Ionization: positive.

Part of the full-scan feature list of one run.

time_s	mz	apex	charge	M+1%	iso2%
717	201.009	9.1e0	-	-	-
718	335.263	6.3e1	-	-	-
718	100.012	1.8e1	-	-	-
718	533.367	1.8e1	-	-	-
718	465.267	9.1e0	-	-	-
719	528.409	5.6e1	-	-	-
719	490.355	1.1e1	-	-	-
719	485.393	2.7e1	-	-	-
719	128.951	2.2e1	-	-	-
719	471.259	1.4e1	-	-	-
719	144.989	8.7e0	-	-	-
720	468.384	4.1e1	-	-	-
720	586.436	9.1e0	-	-	-
720	291.256	5.3e1	1	19	-
720	425.364	2.9e1	-	-	-
720	241.883	1.9e1	-	-	-
721	445.319	5.9e1	1	36	-
721	441.355	2.8e1	-	-	-
721	337.275	9.9e0	-	-	-
721	482.407	9.1e0	-	-	-
721	396.335	6.4e1	-	-	-
721	512.410	2.4e1	-	-	-
721	322.300	2.1e1	-	-	-
721	511.388	1.9e1	-	-	-
721	542.419	1.2e1	-	-	-
721	100.015	9.1e0	-	-	-
721	486.400	9.1e0	-	-	-
722	572.430	2.8e1	-	-	-
723	468.391	4.5e1	-	-	-
723	113.017	2.4e1	-	-	-
723	485.399	2.1e1	-	-	-
723	367.315	1.4e1	-	-	-
723	112.965	9.5e0	-	-	-
724	358.267	2.2e1	-	-	-
724	141.961	5.6e1	-	-	-
724	112.516	2.5e1	-	-	-
725	313.239	4.8e1	-	-	-
725	454.376	4.1e1	-	-	-
725	415.304	2.8e1	-	-	-
725	130.968	2.2e1	-	-	-
725	305.267	8.1e0	-	-	-
725	352.299	1.8e1	-	-	-
726	101.505	9.3e0	-	-	-
726	468.385	3.3e1	-	-	-
726	415.310	2.8e1	-	-	-
727	366.321	6.0e1	-	-	-
727	144.983	1.3e1	-	-	-
728	277.186	3.3e1	-	-	-
728	111.982	1.1e1	-	-	-
728	145.962	8.1e0	-	-	-
728	349.305	2.3e1	-	-	-
728	137.971	1.0e1	-	-	-
729	125.968	1.1e1	-	-	-
730	350.321	2.1e1	-	-	-
730	112.963	1.3e1	-	-	-
730	438.369	1.0e1	-	-	-
731	579.292	4.1e1	-	-	-
731	468.389	1.3e1	-	-	-
731	178.996	1.1e1	-	-	-
731	110.018	4.4e1	-	-	-
731	153.968	1.1e1	-	-	-
734	144.991	1.0e1	-	-	-
734	305.261	8.1e0	-	-	-
734	258.889	8.9e0	-	-	-
735	101.506	1.3e1	-	-	-
735	110.517	9.1e0	-	-	-
736	111.518	3.5e1	-	-	-
736	100.011	1.6e1	-	-	-
737	580.297	1.2e1	-	-	-
737	141.961	5.5e1	-	-	-
737	144.987	1.7e1	-	-	-
737	433.239	1.3e1	-	-	-
738	597.294	1.3e1	-	-	-
738	142.989	1.6e1	-	-	-
738	424.358	1.3e1	-	-	-
739	128.948	2.3e1	-	-	-
739	349.299	1.0e1	-	-	-
739	110.517	9.1e0	-	-	-
740	156.988	1.1e1	-	-	-
740	102.124	8.1e0	-	-	-
742	115.966	3.8e1	-	-	-
742	101.071	1.4e1	-	-	-
742	158.000	1.1e1	-	-	-
742	335.261	3.0e1	-	-	-
742	128.955	2.3e1	-	-	-
742	223.992	1.5e1	-	-	-
742	111.975	1.0e1	-	-	-
743	130.967	1.4e1	-	-	-
743	178.991	9.1e0	-	-	-
744	184.985	3.8e1	-	-	-
744	184.990	3.7e1	-	-	-
745	140.950	9.6e0	-	-	-
745	159.966	8.1e0	-	-	-
746	156.990	1.1e1	-	-	-
747	165.985	1.5e1	-	-	-
747	143.962	4.7e1	-	-	-
747	600.450	8.1e0	-	-	-
748	223.991	1.9e1	-	-	-
749	113.964	3.7e1	-	-	-
749	523.363	3.6e1	-	-	-
749	165.993	1.4e1	-	-	-
749	144.979	1.2e1	-	-	-
749	138.978	1.0e1	-	-	-
749	101.067	9.3e0	-	-	-
749	112.518	2.5e1	-	-	-
749	101.508	1.1e1	-	-	-
749	102.508	8.1e0	-	-	-
750	184.984	4.1e1	-	-	-
750	115.962	2.6e1	-	-	-
750	128.952	2.0e1	-	-	-
750	117.960	1.7e1	-	-	-
750	101.009	8.9e0	-	-	-
751	111.974	1.4e1	-	-	-
751	158.964	4.3e1	-	-	-
752	145.954	2.0e1	-	-	-
752	468.391	1.6e1	-	-	-
752	125.966	1.2e1	-	-	-
752	335.270	2.2e1	-	-	-
753	130.968	1.3e1	-	-	-
754	184.987	4.6e1	-	-	-
754	112.516	2.5e1	-	-	-
754	241.882	2.3e1	-	-	-
754	115.966	2.9e1	-	-	-
755	114.013	8.8e0	-	-	-
755	149.022	3.4e1	-	-	-
755	473.343	2.0e1	-	-	-
755	117.965	1.6e1	-	-	-
756	512.421	2.9e1	-	-	-
756	156.991	1.6e1	-	-	-
756	165.987	1.5e1	-	-	-
756	178.988	1.0e1	-	-	-
757	241.887	2.1e1	-	-	-
758	145.957	1.7e1	-	-	-
758	163.992	8.1e0	-	-	-
758	158.006	9.1e0	-	-	-
759	113.964	3.4e1	-	-	-
759	429.314	1.3e1	-	-	-
759	159.966	1.1e1	-	-	-
759	496.408	1.0e1	-	-	-
759	112.964	8.1e0	-	-	-
760	138.987	1.1e1	-	-	-
760	101.012	8.1e0	-	-	-
760	102.096	8.1e0	-	-	-
761	424.365	1.8e1	-	-	-
761	117.962	1.0e1	-	-	-
761	140.995	2.8e1	-	-	-
761	165.989	1.7e1	-	-	-
761	144.987	1.2e1	-	-	-
762	473.349	2.7e1	-	-	-
762	144.983	1.6e1	-	-	-
762	130.965	1.4e1	-	-	-
763	139.989	6.2e1	-	-	-
763	113.017	2.8e1	-	-	-
763	468.392	2.5e1	-	-	-
763	100.013	1.8e1	-	-	-
763	167.990	8.1e0	-	-	-
763	117.956	1.7e1	-	-	-
764	137.968	1.8e1	-	-	-
764	130.970	1.1e1	-	-	-
764	407.328	1.4e1	-	-	-
765	556.444	8.1e0	-	-	-
765	145.954	2.4e1	-	-	-
766	112.516	2.7e1	-	-	-
766	143.963	5.5e1	-	-	-
766	159.969	1.1e1	-	-	-
766	125.963	1.0e1	-	-	-
766	110.523	9.1e0	-	-	-
767	113.969	3.1e1	-	-	-
767	424.368	2.0e1	-	-	-
767	245.870	1.3e1	-	-	-
768	113.014	2.8e1	-	-	-
768	128.950	1.7e1	-	-	-
768	144.987	1.4e1	-	-	-
768	284.918	9.6e0	-	-	-
768	139.991	5.7e1	-	-	-
769	113.963	3.6e1	-	-	-
769	245.878	1.3e1	-	-	-
770	184.989	5.2e1	-	-	-
770	241.888	2.5e1	-	-	-
770	178.990	9.7e0	-	-	-
770	154.961	9.1e0	-	-	-
771	145.957	1.8e1	-	-	-
771	117.959	1.7e1	-	-	-
771	452.400	1.1e1	-	-	-
773	115.965	4.2e1	-	-	-
773	113.014	2.5e1	-	-	-
773	385.299	2.4e1	-	-	-
773	509.283	1.7e1	-	-	-
774	184.985	4.9e1	-	-	-
774	335.274	1.5e1	-	-	-
774	158.964	3.6e1	-	-	-
774	101.073	1.8e1	-	-	-
774	157.999	1.1e1	-	-	-
775	394.350	1.6e1	-	-	-
775	140.955	1.3e1	-	-	-
775	113.967	3.4e1	-	-	-
776	429.315	1.8e1	-	-	-
776	101.507	1.7e1	-	-	-
776	158.959	3.0e1	-	-	-
776	491.272	2.5e1	-	-	-
776	100.012	1.9e1	-	-	-
777	243.885	2.5e1	-	-	-
777	128.956	1.9e1	-	-	-
777	658.480	1.0e1	-	-	-
777	153.960	9.6e0	-	-	-
777	509.283	3.3e1	-	-	-
778	363.313	1.8e1	-	-	-
778	165.988	1.7e1	-	-	-
778	114.019	9.1e0	-	-	-
779	338.281	2.9e1	-	-	-
779	408.371	2.1e1	-	-	-
779	385.297	2.0e1	-	-	-
779	112.965	1.1e1	-	-	-
779	143.960	4.9e1	-	-	-
779	473.258	1.1e1	-	-	-
780	407.343	1.4e1	-	-	-
780	101.008	1.3e1	-	-	-
781	223.983	1.4e1	-	-	-
781	510.269	1.3e1	-	-	-
781	101.069	1.2e1	-	-	-
781	158.963	3.4e1	-	-	-
781	117.962	1.2e1	-	-	-
782	145.953	2.0e1	-	-	-
782	468.388	1.3e1	-	-	-
782	101.505	1.2e1	-	-	-
782	567.204	8.1e0	-	-	-
783	184.988	5.3e1	-	-	-
783	531.277	1.4e1	-	-	-
783	169.982	8.1e0	-	-	-
784	153.964	9.6e0	-	-	-
784	159.974	9.1e0	-	-	-
784	113.016	3.0e1	-	-	-
785	570.458	1.2e1	-	-	-
786	144.982	8.1e0	-	-	-
787	115.968	3.1e1	-	-	-
787	113.963	2.8e1	-	-	-
787	128.952	1.2e1	-	-	-
787	141.959	3.9e1	-	-	-
787	117.964	1.9e1	-	-	-
788	186.976	3.4e1	-	-	-
788	101.074	1.6e1	-	-	-
789	110.019	3.3e1	-	-	-
789	137.966	1.3e1	-	-	-
789	364.345	1.2e1	-	-	-
790	101.011	8.1e0	-	-	-
791	182.960	2.6e1	-	-	-
791	284.915	1.2e1	-	-	-
792	115.966	3.6e1	-	-	-
792	138.978	1.1e1	-	-	-
792	125.971	9.6e0	-	-	-
794	117.961	1.4e1	-	-	-
794	141.959	3.6e1	-	-	-
795	140.963	1.5e1	-	-	-
795	114.012	8.1e0	-	-	-
795	223.994	2.3e1	-	-	-
795	130.965	1.2e1	-	-	-
796	113.018	2.7e1	-	-	-
796	145.955	2.0e1	-	-	-
796	156.995	1.2e1	-	-	-
797	417.238	2.7e1	-	-	-
798	101.505	1.4e1	-	-	-
798	114.018	1.2e1	-	-	-
799	165.989	2.2e1	-	-	-
799	313.909	1.4e1	-	-	-
799	385.293	1.0e1	-	-	-
799	337.274	4.5e1	-	-	-
799	100.012	2.5e1	-	-	-
799	154.969	1.6e1	-	-	-
800	158.961	3.3e1	-	-	-
800	115.964	3.2e1	-	-	-
800	435.253	1.4e1	-	-	-
801	143.962	5.5e1	-	-	-
801	142.992	2.0e1	-	-	-
802	144.985	1.5e1	-	-	-
803	113.965	3.2e1	-	-	-
803	482.409	2.0e1	-	-	-
803	101.010	1.3e1	-	-	-
803	130.967	8.1e0	-	-	-
804	101.508	1.3e1	-	-	-
804	165.984	1.2e1	-	-	-
805	115.964	2.7e1	-	-	-
805	140.995	4.5e1	-	-	-
805	145.959	2.5e1	-	-	-
805	117.960	1.4e1	-	-	-
805	417.252	1.3e1	-	-	-
806	112.518	3.7e1	-	-	-
806	101.069	1.6e1	-	-	-
806	183.962	8.1e0	-	-	-
807	182.971	3.4e1	-	-	-
807	128.951	1.2e1	-	-	-
807	466.412	1.0e1	-	-	-
808	165.989	1.9e1	-	-	-
809	256.923	1.2e1	-	-	-
809	438.392	1.2e1	-	-	-
809	113.968	2.7e1	-	-	-
809	140.955	8.1e0	-	-	-
810	243.890	3.5e1	-	-	-
810	300.984	1.0e1	-	-	-
811	141.987	3.1e1	-	-	-
811	241.884	2.7e1	-	-	-
811	531.405	8.1e0	-	-	-
812	158.968	3.1e1	-	-	-
812	142.987	1.9e1	-	-	-
812	304.979	1.3e1	-	-	-
812	834.611	1.0e1	-	-	-
813	337.275	3.9e1	1	33	-
813	141.957	3.0e1	-	-	-
813	156.987	1.4e1	-	-	-
813	184.984	5.1e1	-	-	-
813	125.969	1.8e1	-	-	-
813	380.328	1.4e1	-	-	-
813	336.333	1.0e1	-	-	-
814	243.883	3.3e1	-	-	-
814	245.882	1.5e1	-	-	-
814	408.362	9.1e0	-	-	-
814	570.449	8.1e0	-	-	-
814	528.326	8.1e0	-	-	-
814	186.976	3.2e1	-	-	-
814	313.900	1.2e1	-	-	-
815	448.271	2.6e1	-	-	-
815	101.072	1.8e1	-	-	-
815	512.410	9.1e0	-	-	-
815	128.953	8.1e0	-	-	-
816	304.972	2.1e1	-	-	-
816	578.184	1.7e1	-	-	-
816	114.013	9.1e0	-	-	-
817	271.093	2.9e1	-	-	-
817	184.987	6.5e1	-	-	-
817	965.538	3.8e1	-	-	-
818	270.098	5.1e1	2	44	-
818	541.192	4.7e1	-	-	-
818	140.995	3.7e1	-	-	-
818	141.988	3.3e1	-	-	-
818	112.519	2.9e1	-	-	-
818	639.132	1.9e1	-	-	-
818	543.171	1.6e1	-	-	-
818	511.224	1.1e1	-	-	-
818	582.217	1.0e1	-	-	-
818	290.609	3.2e1	-	-	-
818	145.958	2.0e1	-	-	-
818	313.261	2.0e1	-	-	-
818	291.608	1.6e1	-	-	-
818	509.277	1.4e1	-	-	-
818	138.979	1.3e1	-	-	-
819	540.188	4.3e1	-	-	-
819	1023.452	8.1e0	-	-	-
819	182.966	2.8e1	-	-	-
819	144.982	1.5e1	-	-	-
820	241.890	2.5e1	-	-	-
820	302.978	6.2e1	-	-	-
821	537.192	3.8e1	-	-	-
821	113.963	2.6e1	-	-	-
821	466.258	4.7e1	-	-	-
821	540.202	3.7e1	-	-	-
821	100.956	1.1e1	-	-	-
822	302.983	5.5e1	-	-	-
822	687.130	1.1e1	-	-	-
822	272.092	9.1e0	-	-	-
823	304.972	2.3e1	-	-	-
823	685.131	1.3e1	-	-	-
823	580.584	1.2e1	-	-	-
823	424.380	1.2e1	-	-	-
823	538.184	1.2e1	-	-	-
823	269.099	1.0e1	-	-	-
823	543.188	9.1e0	-	-	-
823	139.991	6.4e1	-	-	-
823	270.095	6.3e1	-	-	-
823	834.613	2.1e1	-	-	-
824	143.961	5.6e1	-	-	-
824	506.257	2.5e1	-	-	-
824	862.604	1.1e1	-	-	-
824	286.907	1.0e1	-	-	-
825	117.958	1.1e1	-	-	-
825	524.520	9.1e0	-	-	-
825	540.195	3.4e1	-	-	-
825	578.192	1.5e1	-	-	-
826	399.323	1.3e1	-	-	-
827	241.885	2.4e1	-	-	-
827	158.963	1.8e1	-	-	-
827	641.118	1.6e1	-	-	-
827	579.188	9.8e0	-	-	-
827	966.509	1.1e1	-	-	-
828	112.517	2.9e1	-	-	-
828	156.991	2.0e1	-	-	-
828	111.523	5.9e1	-	-	-
828	448.264	2.1e1	-	-	-
828	517.362	1.2e1	-	-	-
828	524.374	1.2e1	-	-	-
829	142.991	2.2e1	-	-	-
829	101.011	1.8e1	-	-	-
829	380.328	1.1e1	-	-	-
829	102.125	8.1e0	-	-	-
829	117.964	1.8e1	-	-	-
829	422.372	1.4e1	-	-	-
829	154.969	1.3e1	-	-	-
830	483.268	3.5e1	-	-	-
830	270.102	2.4e1	-	-	-
830	243.886	4.9e1	-	-	-
830	141.982	4.7e1	-	-	-
830	165.989	2.7e1	-	-	-
